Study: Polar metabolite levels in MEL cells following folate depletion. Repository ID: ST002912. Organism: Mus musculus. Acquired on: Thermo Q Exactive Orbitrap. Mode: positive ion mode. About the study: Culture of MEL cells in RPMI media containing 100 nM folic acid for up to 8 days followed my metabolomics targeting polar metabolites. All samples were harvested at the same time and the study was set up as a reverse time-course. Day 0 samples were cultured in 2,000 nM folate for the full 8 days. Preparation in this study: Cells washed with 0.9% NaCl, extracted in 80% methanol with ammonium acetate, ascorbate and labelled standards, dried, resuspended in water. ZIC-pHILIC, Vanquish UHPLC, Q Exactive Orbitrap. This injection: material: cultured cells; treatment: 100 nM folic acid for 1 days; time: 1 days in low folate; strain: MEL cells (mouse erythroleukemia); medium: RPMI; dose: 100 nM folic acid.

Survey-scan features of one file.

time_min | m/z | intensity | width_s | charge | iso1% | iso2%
1.91 | 438.297 | 4.7e5 | 16 | - | - | -
1.91 | 235.154 | 3.5e5 | 6 | - | - | -
1.91 | 320.170 | 3.1e5 | 7 | - | - | -
1.91 | 468.344 | 3.0e5 | 12 | - | - | -
1.91 | 555.292 | 3.0e5 | 13 | - | - | -
1.91 | 284.185 | 3.0e5 | 7 | - | - | -
1.91 | 397.271 | 2.8e5 | 13 | - | - | -
1.91 | 452.276 | 2.8e5 | 14 | - | - | -
1.91 | 183.078 | 2.6e5 | 7 | - | - | -
1.91 | 831.571 | 2.5e5 | 10 | - | - | -
1.91 | 280.211 | 2.4e5 | 6 | - | - | -
1.91 | 376.305 | 2.2e5 | 11 | - | - | -
1.91 | 328.320 | 2.0e5 | 19 | - | - | -
1.91 | 259.238 | 2.0e5 | 23 | - | - | -
1.91 | 272.185 | 1.9e5 | 9 | - | - | -
1.91 | 353.305 | 1.9e5 | 13 | - | - | -
1.91 | 85.846 | 1.8e5 | 10 | - | - | -
1.91 | 357.355 | 1.8e5 | 10 | - | - | -
1.91 | 309.227 | 1.8e5 | 7 | - | - | -
1.91 | 332.279 | 1.6e5 | 17 | - | - | -
1.91 | 358.295 | 1.5e5 | 10 | - | - | -
1.91 | 258.242 | 1.5e5 | 6 | - | - | -
1.91 | 270.206 | 1.5e5 | 9 | - | - | -
1.91 | 344.242 | 1.5e5 | 9 | - | - | -
1.91 | 333.299 | 1.4e5 | 11 | - | - | -
1.91 | 342.227 | 1.3e5 | 6 | - | - | -
1.91 | 368.315 | 1.3e5 | 4 | - | - | -
1.91 | 505.411 | 1.3e5 | 13 | - | - | -
1.91 | 414.284 | 1.2e5 | 9 | - | - | -
1.91 | 498.282 | 6.4e5 | 13 | - | - | -
1.91 | 510.355 | 6.2e5 | 16 | - | - | -
1.91 | 508.340 | 5.9e5 | 13 | - | - | -
1.91 | 330.336 | 5.6e5 | 21 | 1 | 26 | -
1.91 | 466.329 | 4.1e5 | 19 | - | - | -
1.91 | 348.201 | 2.8e5 | 10 | - | - | -
1.91 | 464.283 | 1.3e5 | 10 | - | - | -
1.91 | 263.149 | 8.7e4 | 7 | - | - | -
1.93 | 583.323 | 7.8e5 | 19 | 1 | 28 | -
1.93 | 158.154 | 6.7e5 | 59 | - | - | -
1.93 | 284.221 | 6.7e5 | 9 | 1 | 9 | -
1.93 | 300.216 | 4.1e5 | 9 | - | - | -
1.93 | 280.175 | 3.6e5 | 7 | - | - | -
1.93 | 192.138 | 3.6e5 | 10 | - | - | -
1.93 | 237.196 | 3.4e5 | 65 | - | - | -
1.93 | 239.127 | 3.2e5 | 6 | - | - | -
1.93 | 517.330 | 2.7e5 | 10 | - | - | -
1.93 | 519.325 | 2.5e5 | 13 | - | - | -
1.93 | 693.524 | 2.0e5 | 10 | - | - | -
1.93 | 751.543 | 1.9e5 | 19 | - | - | -
1.93 | 255.159 | 1.8e5 | 4 | - | - | -
1.93 | 308.206 | 1.7e5 | 9 | - | - | -
1.93 | 538.387 | 1.6e5 | 14 | - | - | -
1.93 | 302.196 | 1.5e5 | 4 | - | - | -
1.93 | 548.371 | 1.4e5 | 16 | - | - | -
1.93 | 398.289 | 1.4e5 | 9 | - | - | -
1.93 | 516.305 | 1.4e5 | 12 | - | - | -
1.93 | 364.196 | 1.3e5 | 7 | - | - | -
1.93 | 478.293 | 1.3e5 | 4 | - | - | -
1.93 | 303.143 | 1.3e5 | 4 | - | - | -
1.93 | 277.199 | 1.2e5 | 6 | - | - | -
1.96 | 219.122 | 7.8e5 | 9 | - | - | -
1.96 | 214.180 | 4.6e5 | 29 | - | - | -
1.96 | 608.389 | 3.9e5 | 22 | - | - | -
1.96 | 207.159 | 3.4e5 | 6 | - | - | -
1.96 | 229.199 | 3.1e5 | 20 | - | - | -
1.96 | 266.196 | 2.3e5 | 7 | - | - | -
1.96 | 542.323 | 2.1e5 | 13 | - | - | -
1.96 | 776.641 | 2.1e5 | 16 | - | - | -
1.96 | 509.343 | 2.0e5 | 7 | - | - | -
1.96 | 276.138 | 1.8e5 | 7 | - | - | -
1.96 | 317.279 | 1.5e5 | 13 | - | - | -
1.96 | 360.201 | 1.4e5 | 7 | - | - | -
1.96 | 439.301 | 1.4e5 | 12 | - | - | -
1.96 | 396.274 | 1.3e5 | 6 | - | - | -
1.96 | 426.261 | 1.1e5 | 6 | - | - | -
1.96 | 334.331 | 1.1e5 | 7 | - | - | -
1.96 | 296.242 | 2.9e5 | 6 | - | - | -
1.98 | 220.133 | 7.8e5 | 9 | - | - | -
1.98 | 564.358 | 4.2e5 | 12 | - | - | -
1.98 | 496.377 | 2.8e5 | 17 | - | - | -
1.98 | 258.115 | 2.4e5 | 11 | - | - | -
1.98 | 822.635 | 2.1e5 | 12 | - | - | -
1.98 | 371.326 | 1.7e5 | 13 | - | - | -
1.98 | 502.292 | 1.7e5 | 17 | - | - | -
1.98 | 440.313 | 1.6e5 | 17 | - | - | -
1.98 | 799.668 | 1.6e5 | 6 | - | - | -
1.98 | 365.300 | 1.5e5 | 9 | - | - | -
1.98 | 262.147 | 1.5e5 | 7 | - | - | -
1.98 | 260.131 | 1.5e5 | 7 | - | - | -
1.98 | 315.264 | 1.5e5 | 4 | - | - | -
1.98 | 290.268 | 1.3e5 | 6 | - | - | -
1.98 | 360.238 | 1.3e5 | 4 | - | - | -
1.98 | 471.307 | 1.2e5 | 7 | - | - | -
1.98 | 393.241 | 1.0e5 | 6 | - | - | -
1.98 | 290.232 | 1.0e5 | 6 | - | - | -
1.98 | 500.304 | 1.0e5 | 14 | - | - | -
1.98 | 304.248 | 1.6e5 | 6 | - | - | -
1.98 | 258.206 | 1.2e5 | 6 | - | - | -
1.98 | 408.223 | 6.0e4 | 9 | - | - | -
2.00 | 518.321 | 6.0e5 | 19 | - | - | -
2.00 | 324.165 | 4.0e5 | 7 | - | - | -
2.00 | 102.128 | 4.0e5 | 56 | - | - | -
2.00 | 200.164 | 2.7e5 | 312 | - | - | -
2.00 | 212.201 | 2.4e5 | 9 | - | - | -
2.00 | 142.159 | 2.2e5 | 9 | - | - | -
2.00 | 816.640 | 2.1e5 | 25 | - | - | -
2.00 | 504.342 | 2.1e5 | 10 | - | - | -
2.00 | 466.293 | 1.8e5 | 10 | - | - | -
2.00 | 318.191 | 1.8e5 | 6 | - | - | -
2.00 | 454.328 | 1.7e5 | 14 | - | - | -
2.00 | 265.191 | 1.7e5 | 7 | - | - | -
2.00 | 274.201 | 1.3e5 | 6 | - | - | -
2.00 | 380.146 | 1.2e5 | 7 | - | - | -
2.00 | 368.425 | 1.2e5 | 4 | - | - | -
2.00 | 352.233 | 1.2e5 | 6 | - | - | -
2.00 | 332.170 | 1.1e5 | 3 | - | - | -
2.00 | 451.325 | 1.1e5 | 12 | - | - | -
2.00 | 423.287 | 1.0e5 | 6 | - | - | -
2.00 | 538.423 | 9.9e4 | 14 | - | - | -
2.00 | 399.346 | 9.8e4 | 3 | - | - | -
2.00 | 492.308 | 9.6e4 | 9 | - | - | -
2.03 | 476.306 | 7.0e5 | 9 | 1 | 24 | -
2.03 | 204.105 | 5.9e5 | 7 | - | - | -
2.03 | 261.253 | 5.3e5 | 7 | - | - | -
2.03 | 237.169 | 4.3e5 | 7 | - | - | -
2.03 | 82.955 | 3.4e5 | 16 | - | - | -
2.03 | 352.196 | 3.3e5 | 7 | - | - | -
2.03 | 317.189 | 2.1e5 | 9 | - | - | -
2.03 | 83.067 | 1.8e5 | 14 | - | - | -
2.03 | 791.538 | 1.7e5 | 6 | - | - | -
2.03 | 186.149 | 1.6e5 | 9 | - | - | -
2.03 | 257.222 | 1.6e5 | 10 | - | - | -
2.03 | 155.107 | 1.5e5 | 6 | - | - | -
2.03 | 82.731 | 1.4e5 | 6 | - | - | -
2.03 | 280.263 | 1.3e5 | 13 | - | - | -
2.03 | 338.217 | 1.2e5 | 7 | - | - | -
2.03 | 284.170 | 1.2e5 | 6 | - | - | -
2.03 | 348.274 | 9.9e4 | 7 | - | - | -
2.03 | 346.258 | 9.9e4 | 13 | - | - | -
2.03 | 434.338 | 9.8e4 | 14 | - | - | -
2.05 | 432.280 | 7.5e5 | 7 | 1 | 26 | -
2.05 | 171.149 | 6.1e5 | 429 | - | - | -
2.05 | 181.170 | 5.5e5 | 12 | - | - | -
2.05 | 242.175 | 5.2e5 | 12 | - | - | -
2.05 | 440.277 | 3.1e5 | 10 | 1 | 30 | -
2.05 | 287.232 | 3.1e5 | 7 | - | - | -
2.05 | 240.144 | 2.3e5 | 6 | - | - | -
2.05 | 198.185 | 2.2e5 | 6 | - | - | -
2.05 | 495.379 | 2.0e5 | 12 | - | - | -
2.05 | 301.284 | 1.9e5 | 13 | - | - | -
2.05 | 290.196 | 1.7e5 | 23 | - | - | -
2.05 | 739.508 | 1.6e5 | 6 | - | - | -
2.05 | 263.112 | 1.6e5 | 7 | - | - | -
2.05 | 510.319 | 1.4e5 | 13 | - | - | -
2.05 | 282.227 | 1.1e5 | 3 | - | - | -
2.05 | 371.228 | 1.1e5 | 7 | - | - | -
2.05 | 416.285 | 1.0e5 | 7 | - | - | -
2.08 | 296.170 | 2.4e5 | 5 | - | - | -
2.08 | 240.123 | 2.1e5 | 9 | - | - | -
2.08 | 268.175 | 1.9e5 | 9 | - | - | -
2.08 | 243.206 | 1.6e5 | 13 | - | - | -
2.08 | 274.274 | 1.6e5 | 19 | - | - | -
2.08 | 208.169 | 1.3e5 | 6 | - | - | -
2.08 | 266.172 | 1.3e5 | 4 | - | - | -
2.08 | 309.126 | 1.2e5 | 7 | - | - | -
2.08 | 362.181 | 1.1e5 | 4 | - | - | -
2.08 | 279.143 | 9.9e4 | 4 | - | - | -
2.08 | 303.264 | 9.8e4 | 6 | - | - | -
2.08 | 314.305 | 8.1e4 | 7 | - | - | -
2.08 | 305.152 | 1.1e5 | 6 | - | - | -
2.08 | 467.347 | 5.3e4 | 12 | - | - | -
2.10 | 282.279 | 6.4e5 | 19 | 1 | 22 | -
2.10 | 343.295 | 5.9e5 | 11 | 1 | 16 | -
2.10 | 258.133 | 4.9e5 | 8 | - | - | -
2.10 | 285.180 | 3.9e5 | 10 | 1 | 7 | -
2.10 | 280.139 | 3.4e5 | 7 | - | - | -
2.10 | 450.321 | 3.2e5 | 12 | - | - | -
2.10 | 254.159 | 2.5e5 | 7 | - | - | -
2.10 | 432.310 | 2.4e5 | 12 | 1 | 35 | -
2.10 | 350.210 | 2.0e5 | 6 | - | - | -
2.10 | 282.191 | 1.9e5 | 7 | - | - | -
2.10 | 294.191 | 1.9e5 | 6 | - | - | -
2.10 | 217.191 | 1.7e5 | 10 | - | - | -
2.10 | 414.299 | 1.6e5 | 10 | - | - | -
2.10 | 743.540 | 1.4e5 | 9 | - | - | -
2.10 | 91.743 | 1.3e5 | 7 | - | - | -
2.10 | 322.185 | 1.2e5 | 6 | - | - | -
2.10 | 854.567 | 1.2e5 | 6 | - | - | -
2.10 | 390.285 | 1.1e5 | 6 | - | - | -
2.10 | 334.222 | 9.1e4 | 4 | - | - | -
2.10 | 536.270 | 8.9e4 | 6 | - | - | -
2.10 | 512.334 | 4.1e5 | 13 | 1 | 41 | -
2.12 | 238.201 | 6.8e5 | 7 | - | - | -
2.12 | 298.273 | 6.7e5 | 17 | 1 | 24 | -
2.12 | 190.090 | 3.4e5 | 6 | - | - | -
2.12 | 266.222 | 3.3e5 | 9 | - | - | -
2.12 | 196.118 | 2.7e5 | 6 | - | - | -
2.12 | 210.170 | 2.6e5 | 6 | - | - | -
2.12 | 526.258 | 2.5e5 | 9 | 1 | 21 | -
2.12 | 223.154 | 1.9e5 | 6 | - | - | -
2.12 | 228.159 | 1.8e5 | 6 | - | - | -
2.12 | 350.180 | 1.6e5 | 9 | - | - | -
2.12 | 269.222 | 1.6e5 | 6 | - | - | -
2.12 | 327.201 | 1.6e5 | 4 | - | - | -
2.12 | 372.259 | 1.6e5 | 6 | - | - | -
2.12 | 794.565 | 1.4e5 | 25 | - | - | -
2.12 | 279.170 | 1.4e5 | 9 | - | - | -
2.12 | 310.186 | 1.2e5 | 9 | - | - | -
2.12 | 354.124 | 9.7e4 | 4 | - | - | -
2.12 | 358.222 | 8.1e4 | 6 | - | - | -
2.12 | 354.284 | 7.7e4 | 6 | - | - | -
2.15 | 164.074 | 7.7e5 | 7 | - | - | -
2.15 | 212.164 | 6.3e5 | 10 | - | - | -
2.15 | 302.305 | 3.9e5 | 36 | - | - | -
2.15 | 280.238 | 9.2e4 | 6 | - | - | -
2.15 | 484.303 | 8.8e4 | 7 | - | - | -
2.15 | 268.263 | 7.8e4 | 4 | - | - | -
2.15 | 438.348 | 7.5e4 | 3 | - | - | -
2.15 | 273.217 | 6.7e4 | 7 | - | - | -
2.15 | 437.242 | 7.4e4 | 4 | - | - | -
2.17 | 275.232 | 7.4e5 | 6 | 1 | 15 | -
2.17 | 230.175 | 6.4e5 | 6 | - | - | -
2.17 | 142.123 | 5.6e5 | 9 | - | - | -
2.17 | 245.186 | 4.8e5 | 10 | - | - | -
2.17 | 280.175 | 4.4e5 | 7 | - | - | -
2.17 | 156.138 | 3.8e5 | 10 | - | - | -
2.17 | 286.274 | 3.1e5 | 17 | - | - | -
2.17 | 252.144 | 2.2e5 | 7 | - | - | -
2.17 | 230.139 | 2.0e5 | 12 | - | - | -
2.17 | 116.107 | 1.9e5 | 80 | - | - | -
2.17 | 288.253 | 1.7e5 | 20 | - | - | -
2.17 | 144.927 | 1.6e5 | 7 | - | - | -
2.17 | 321.147 | 1.5e5 | 7 | - | - | -
2.17 | 358.233 | 1.5e5 | 14 | - | - | -
2.17 | 146.980 | 1.4e5 | 6 | - | - | -
2.17 | 378.239 | 1.4e5 | 7 | - | - | -
2.17 | 302.269 | 1.3e5 | 13 | - | - | -
2.17 | 282.217 | 1.3e5 | 5 | - | - | -
2.17 | 265.097 | 1.2e5 | 10 | - | - | -
2.17 | 288.180 | 1.2e5 | 7 | - | - | -
2.17 | 315.264 | 1.2e5 | 7 | - | - | -
2.17 | 281.095 | 1.1e5 | 3 | - | - | -
2.17 | 490.286 | 1.1e5 | 6 | - | - | -
2.17 | 842.660 | 1.1e5 | 31 | - | - | -
2.17 | 268.211 | 1.0e5 | 7 | - | - | -
2.18 | 316.284 | 6.1e5 | 14 | 1 | 26 | -
2.18 | 283.175 | 4.3e5 | 6 | - | - | -
2.18 | 328.232 | 3.0e5 | 6 | - | - | -
2.18 | 371.181 | 1.7e5 | 6 | - | - | -
2.18 | 314.268 | 1.0e5 | 10 | - | - | -
2.20 | 218.084 | 7.0e5 | 4 | - | - | -
2.20 | 219.113 | 6.4e5 | 9 | - | - | -
2.20 | 172.133 | 5.9e5 | 19 | - | - | -
2.20 | 360.362 | 5.2e5 | 54 | 1 | 32 | -
2.20 | 261.217 | 3.3e5 | 4 | - | - | -
2.20 | 287.232 | 3.2e5 | 5 | - | - | -
2.20 | 428.275 | 2.6e5 | 263 | - | - | -
2.20 | 202.086 | 2.5e5 | 7 | - | - | -
2.20 | 440.204 | 2.4e5 | 4 | - | - | -
2.20 | 362.254 | 2.2e5 | 4 | - | - | -
2.20 | 274.164 | 2.2e5 | 4 | - | - | -
2.20 | 254.247 | 2.2e5 | 16 | - | - | -
2.20 | 246.170 | 2.0e5 | 14 | - | - | -
2.20 | 446.259 | 2.0e5 | 3 | - | - | -
2.20 | 275.142 | 1.9e5 | 4 | 1 | 14 | -
2.20 | 904.589 | 1.8e5 | 13 | - | - | -
2.20 | 324.201 | 1.8e5 | 13 | - | - | -
2.20 | 374.171 | 1.6e5 | 4 | - | - | -
2.20 | 751.544 | 1.6e5 | 7 | - | - | -
2.20 | 260.185 | 1.6e5 | 12 | - | - | -
2.20 | 325.121 | 1.5e5 | 3 | - | - | -
2.20 | 245.222 | 1.5e5 | 12 | - | - | -
2.20 | 680.512 | 1.5e5 | 10 | - | - | -
2.20 | 186.112 | 1.3e5 | 16 | - | - | -
2.20 | 153.139 | 1.3e5 | 10 | - | - | -
2.20 | 478.301 | 1.2e5 | 4 | - | - | -
2.20 | 320.206 | 1.2e5 | 7 | - | - | -
2.20 | 313.175 | 1.2e5 | 10 | - | - | -
2.20 | 703.508 | 1.1e5 | 6 | - | - | -
2.20 | 90.091 | 1.1e5 | 7 | - | - | -
2.20 | 276.180 | 1.1e5 | 7 | - | - | -
2.20 | 856.582 | 1.1e5 | 15 | - | - | -
2.20 | 304.211 | 1.0e5 | 4 | - | - | -
2.20 | 400.242 | 1.0e5 | 4 | - | - | -
2.20 | 340.259 | 9.4e4 | 4 | - | - | -
2.20 | 476.242 | 9.2e4 | 3 | - | - | -
2.20 | 334.222 | 9.2e4 | 4 | - | - | -
2.20 | 443.233 | 9.1e4 | 6 | - | - | -
2.20 | 265.154 | 8.9e4 | 4 | - | - | -
2.20 | 306.190 | 8.4e4 | 4 | - | - | -
2.20 | 303.308 | 8.3e4 | 7 | - | - | -
2.20 | 328.222 | 8.0e4 | 7 | - | - | -
2.20 | 254.175 | 7.9e4 | 4 | - | - | -
2.20 | 292.175 | 7.8e4 | 4 | - | - | -
2.20 | 402.233 | 1.9e5 | 6 | - | - | -
2.20 | 262.165 | 1.2e5 | 7 | - | - | -
2.20 | 419.228 | 1.1e5 | 6 | - | - | -
2.20 | 303.227 | 1.1e5 | 6 | - | - | -
2.20 | 490.257 | 9.9e4 | 4 | - | - | -
2.20 | 312.201 | 8.7e4 | 4 | - | - | -
2.22 | 196.097 | 7.8e5 | 13 | - | - | -
2.22 | 128.107 | 4.3e5 | 23 | - | - | -
2.22 | 231.170 | 3.3e5 | 6 | - | - | -
2.22 | 488.242 | 2.6e5 | 4 | - | - | -
2.22 | 798.634 | 1.6e5 | 23 | - | - | -
2.22 | 344.206 | 1.6e5 | 7 | - | - | -
2.22 | 577.518 | 1.5e5 | 6 | - | - | -
2.22 | 722.510 | 1.4e5 | 19 | - | - | -
2.22 | 442.220 | 1.3e5 | 4 | - | - | -
2.22 | 308.206 | 1.2e5 | 6 | - | - | -
2.22 | 305.243 | 1.1e5 | 3 | - | - | -
2.22 | 316.186 | 1.1e5 | 3 | - | - | -
2.22 | 264.180 | 9.7e4 | 3 | - | - | -
2.22 | 279.076 | 9.0e4 | 4 | - | - | -
2.22 | 494.266 | 8.8e4 | 14 | - | - | -
2.22 | 382.271 | 8.3e4 | 3 | - | - | -
2.22 | 412.245 | 7.7e4 | 9 | - | - | -
2.25 | 204.123 | 1.4e5 | 23 | - | - | -
2.25 | 131.118 | 1.4e5 | 304 | - | - | -
2.25 | 412.209 | 1.2e5 | 6 | - | - | -
2.25 | 173.128 | 1.0e5 | 9 | - | - | -
2.25 | 253.128 | 7.1e4 | 3 | - | - | -
2.25 | 298.186 | 6.8e4 | 9 | - | - | -
2.27 | 194.085 | 3.2e5 | 133 | - | - | -
2.27 | 799.668 | 1.5e5 | 22 | - | - | -
2.27 | 318.300 | 1.4e5 | 26 | - | - | -
2.27 | 227.175 | 1.2e5 | 31 | - | - | -
2.27 | 450.226 | 6.4e4 | 6 | - | - | -
2.27 | 411.045 | 5.8e4 | 4 | - | - | -
2.29 | 648.628 | 2.5e5 | 29 | - | - | -
2.29 | 186.196 | 8.4e4 | 12 | - | - | -
2.29 | 306.300 | 5.3e4 | 7 | - | - | -
2.32 | 246.206 | 1.2e5 | 20 | - | - | -
2.32 | 143.040 | 1.0e5 | 19 | - | - | -
2.32 | 112.087 | 9.4e4 | 16 | - | - | -
2.32 | 308.091 | 9.3e4 | 7 | - | - | -
2.32 | 142.086 | 8.4e4 | 13 | - | - | -
2.32 | 770.508 | 8.1e4 | 7 | - | - | -
2.32 | 314.148 | 6.9e4 | 4 | - | - | -
2.32 | 279.137 | 6.7e4 | 13 | - | - | -
2.32 | 260.149 | 5.9e4 | 4 | - | - | -
2.32 | 369.351 | 1.6e5 | 19 | 1 | 40 | -
2.32 | 336.165 | 6.3e4 | 12 | - | - | -
2.32 | 308.134 | 6.1e4 | 7 | - | - | -
2.34 | 177.112 | 3.0e5 | 16 | - | - | -
2.34 | 213.152 | 1.4e5 | 12 | - | - | -
2.34 | 736.574 | 1.2e5 | 32 | - | - | -
2.34 | 174.112 | 1.1e5 | 16 | - | - | -
2.34 | 767.575 | 9.5e4 | 7 | - | - | -
2.34 | 570.456 | 8.3e4 | 7 | - | - | -
2.34 | 256.156 | 6.2e4 | 4 | - | - | -
2.34 | 290.207 | 5.9e4 | 13 | - | - | -
2.34 | 539.523 | 5.7e4 | 4 | - | - | -
2.34 | 360.180 | 5.4e4 | 4 | - | - | -
2.37 | 100.076 | 2.4e5 | 39 | - | - | -
2.37 | 87.092 | 2.3e5 | 326 | - | - | -
2.37 | 798.539 | 1.3e5 | 6 | - | - | -
2.37 | 318.156 | 6.8e4 | 4 | - | - | -
2.37 | 528.258 | 5.9e4 | 4 | - | - | -
2.37 | 259.982 | 5.3e4 | 6 | - | - | -
2.37 | 537.535 | 5.3e4 | 4 | - | - | -
2.37 | 272.138 | 5.3e4 | 6 | - | - | -
2.39 | 281.179 | 6.4e4 | 7 | - | - | -
2.39 | 296.045 | 6.0e4 | 9 | - | - | -
2.42 | 252.144 | 1.3e5 | 12 | - | - | -
2.42 | 125.107 | 1.2e5 | 25 | - | - | -
2.42 | 152.107 | 1.1e5 | 7 | - | - | -
2.42 | 83.060 | 1.0e5 | 9 | - | - | -
2.42 | 334.295 | 9.0e4 | 37 | - | - | -
2.42 | 228.232 | 8.5e4 | 10 | - | - | -
2.42 | 91.743 | 8.3e4 | 7 | - | - | -
2.42 | 739.509 | 7.6e4 | 9 | - | - | -
2.42 | 228.159 | 7.5e4 | 7 | - | - | -
2.42 | 112.095 | 7.4e4 | 20 | - | - | -
2.42 | 257.152 | 7.2e4 | 12 | - | - | -
2.42 | 73.076 | 6.7e4 | 7 | - | - | -
2.42 | 266.160 | 5.6e4 | 9 | - | - | -
2.42 | 260.149 | 5.5e4 | 12 | - | - | -
2.44 | 183.092 | 1.1e5 | 9 | - | - | -
2.44 | 124.076 | 8.0e4 | 9 | - | - | -
2.44 | 254.175 | 5.6e4 | 7 | - | - | -
2.46 | 301.118 | 1.9e5 | 18 | - | - | -
2.46 | 182.092 | 1.6e5 | 13 | - | - | -
2.46 | 675.542 | 9.3e4 | 13 | - | - | -
2.46 | 691.544 | 8.6e4 | 7 | - | - | -
2.46 | 139.050 | 7.8e4 | 6 | - | - | -
2.46 | 288.112 | 6.8e4 | 32 | - | - | -
2.49 | 160.076 | 3.8e5 | 10 | - | - | -
2.49 | 751.543 | 8.8e4 | 9 | - | - | -
2.49 | 251.981 | 7.6e4 | 4 | - | - | -
2.49 | 263.139 | 5.9e4 | 15 | - | - | -
2.49 | 272.138 | 5.8e4 | 4 | - | - | -
2.51 | 172.097 | 3.0e5 | 13 | - | - | -
2.51 | 158.118 | 1.5e5 | 69 | - | - | -
2.51 | 241.154 | 1.1e5 | 20 | - | - | -
2.51 | 254.115 | 1.0e5 | 9 | - | - | -
2.51 | 167.081 | 9.3e4 | 12 | - | - | -
2.51 | 140.082 | 7.9e4 | 9 | - | - | -
2.51 | 904.588 | 7.1e4 | 13 | - | - | -
2.51 | 156.102 | 6.8e4 | 9 | - | - | -
